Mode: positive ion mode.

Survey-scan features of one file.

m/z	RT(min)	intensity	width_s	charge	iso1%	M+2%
705.698	15.58	1.3e1	4	-	-	-
706.722	15.58	1.2e1	3	-	-	-
100.959	15.58	1.1e1	6	-	-	-
622.620	15.59	4.1e1	4	-	-	-
591.561	15.59	2.6e1	11	-	-	-
586.531	15.59	2.3e1	3	-	-	-
182.192	15.59	1.9e1	15	-	-	-
646.626	15.60	3.9e1	10	-	-	-
522.511	15.60	3.7e1	7	-	-	-
581.565	15.60	2.2e1	6	-	-	-
656.611	15.60	2.0e1	13	-	-	-
480.457	15.60	2.0e1	4	-	-	-
688.660	15.60	2.0e1	6	-	-	-
224.990	15.60	1.5e1	6	-	-	-
573.517	15.60	1.4e1	3	-	-	-
178.996	15.60	1.3e1	4	-	-	-
339.347	15.61	4.3e1	9	-	-	-
146.987	15.61	3.2e1	4	-	-	-
600.558	15.61	2.8e1	5	-	-	-
589.566	15.61	2.1e1	4	-	-	-
539.546	15.61	2.1e1	3	-	-	-
101.967	15.61	1.0e1	5	-	-	-
602.558	15.62	3.1e1	4	-	-	-
546.502	15.62	2.5e1	5	-	-	-
544.491	15.62	2.0e1	3	-	-	-
518.467	15.62	1.2e1	5	-	-	-
157.088	15.62	1.1e1	12	-	-	-
632.605	15.63	3.6e1	7	-	-	-
520.484	15.63	3.1e1	7	-	-	-
672.633	15.63	2.4e1	5	-	-	-
525.525	15.63	1.9e1	2	-	-	-
443.348	15.63	9.1e0	4	-	-	-
149.031	15.63	8.5e0	7	-	-	-
638.646	15.64	3.5e1	4	-	-	-
595.593	15.64	3.1e1	5	-	-	-
575.543	15.64	2.7e1	5	-	-	-
644.609	15.64	2.5e1	7	-	-	-
618.601	15.64	4.2e1	5	1	49	101
532.489	15.64	1.9e1	4	-	-	-
521.500	15.64	1.5e1	3	-	-	-
533.482	15.64	1.3e1	16	-	-	-
712.679	15.64	1.2e1	4	-	-	-
256.915	15.64	1.1e1	8	-	-	-
652.671	15.65	3.3e1	9	-	-	-
611.657	15.65	1.7e1	5	-	-	-
700.674	15.65	1.6e1	6	-	-	-
156.992	15.65	9.2e0	5	-	-	-
109.525	15.65	9.0e0	4	-	-	-
540.544	15.66	4.3e1	10	-	-	-
524.524	15.66	3.8e1	3	-	-	-
522.501	15.66	3.7e1	12	-	-	-
603.568	15.66	2.3e1	3	-	-	-
165.997	15.66	2.2e1	6	-	-	-
183.970	15.66	1.3e1	3	-	-	-
548.525	15.67	4.1e1	5	-	-	-
602.574	15.67	3.7e1	7	-	-	-
614.563	15.67	3.5e1	5	-	-	-
512.521	15.67	3.3e1	7	-	-	-
625.657	15.67	1.7e1	4	-	-	-
706.715	15.68	1.5e1	5	-	-	-
480.453	15.68	1.4e1	4	-	-	-
555.469	15.68	7.1e0	4	-	-	-
610.622	15.69	4.1e1	9	-	-	-
102.125	15.69	2.1e1	4	-	-	-
527.545	15.69	2.0e1	6	-	-	-
503.430	15.69	7.0e0	5	-	-	-
145.961	15.69	3.6e1	15	-	-	-
551.546	15.69	2.7e1	6	-	-	-
635.632	15.69	2.1e1	4	-	-	-
667.656	15.69	1.3e1	6	-	-	-
124.088	15.69	7.1e0	6	-	-	-
632.621	15.70	3.9e1	5	-	-	-
113.969	15.70	2.7e1	27	-	-	-
690.706	15.70	2.4e1	10	-	-	-
583.593	15.70	1.5e1	5	-	-	-
667.674	15.70	1.2e1	6	-	-	-
841.526	15.71	4.4e1	3	-	-	-
562.527	15.71	3.9e1	4	-	-	-
648.636	15.71	3.9e1	5	-	-	-
596.605	15.71	3.4e1	4	-	-	-
547.497	15.71	2.0e1	4	-	-	-
481.459	15.71	9.1e0	5	-	-	-
715.196	15.72	2.0e1	7	-	-	-
185.987	15.72	1.0e1	4	-	-	-
482.464	15.73	2.7e1	6	-	-	-
623.630	15.73	2.5e1	6	-	-	-
102.509	15.73	8.2e0	4	-	-	-
178.997	15.73	7.1e0	4	-	-	-
560.516	15.74	3.1e1	10	-	-	-
182.199	15.74	1.9e1	6	-	-	-
492.460	15.74	1.7e1	4	-	-	-
172.985	15.74	5.1e0	4	-	-	-
618.602	15.75	4.1e1	4	-	-	-
642.604	15.75	2.3e1	5	-	-	-
537.522	15.75	2.2e1	5	-	-	-
686.647	15.75	2.0e1	5	-	-	-
114.017	15.75	1.4e1	12	-	-	-
464.428	15.75	1.1e1	5	-	-	-
125.971	15.75	8.1e0	3	-	-	-
534.504	15.75	2.7e1	3	-	-	-
